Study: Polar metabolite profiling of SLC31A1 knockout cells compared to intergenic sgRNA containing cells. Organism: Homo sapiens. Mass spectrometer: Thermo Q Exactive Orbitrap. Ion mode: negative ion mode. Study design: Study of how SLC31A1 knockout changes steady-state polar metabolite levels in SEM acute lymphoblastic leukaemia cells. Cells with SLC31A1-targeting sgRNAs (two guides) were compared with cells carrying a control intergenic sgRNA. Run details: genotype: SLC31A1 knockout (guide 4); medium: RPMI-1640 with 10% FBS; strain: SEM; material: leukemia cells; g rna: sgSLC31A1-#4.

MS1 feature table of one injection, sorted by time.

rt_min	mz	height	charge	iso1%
11.94	156.944	3.2e5	-	-
11.94	292.924	2.4e5	-	-
11.94	410.951	1.9e5	-	-
11.96	155.947	5.6e5	-	-
11.96	131.999	5.5e5	-	-
11.96	202.941	5.1e5	-	-
11.96	227.931	4.5e5	-	-
11.96	228.929	3.2e5	-	-
11.96	321.008	2.3e5	-	-
11.98	88.966	1.2e6	-	-
11.98	617.155	5.0e5	1	27
11.98	377.894	4.7e5	-	-
11.98	158.009	3.1e5	-	-
11.98	88.980	3.0e5	-	-
11.98	88.994	2.0e5	-	-
12.00	89.010	1.1e6	-	-
12.00	197.996	3.4e5	-	-
12.00	378.891	2.1e5	-	-
12.00	88.995	2.1e5	-	-
12.00	203.000	2.0e5	-	-
12.00	299.052	1.7e5	-	-
12.02	200.965	3.7e5	-	-
12.02	282.957	2.3e5	-	-
12.02	588.076	1.9e5	-	-
12.04	89.011	7.2e5	-	-
12.04	242.031	5.3e5	-	-
12.04	334.022	3.3e5	-	-
12.04	164.056	2.9e5	-	-
12.06	594.926	3.6e5	1	26
12.06	209.976	3.1e5	-	-
12.06	236.041	2.9e5	-	-
12.06	212.953	2.0e5	-	-
12.08	232.925	2.6e5	-	-
12.08	565.086	2.6e5	-	-
12.08	251.961	2.0e5	-	-
12.09	115.004	1.7e6	-	-
12.09	210.972	1.3e6	-	-
12.11	504.929	3.9e5	1	22
12.13	276.036	1.9e6	1	12
12.13	197.977	4.8e5	-	-
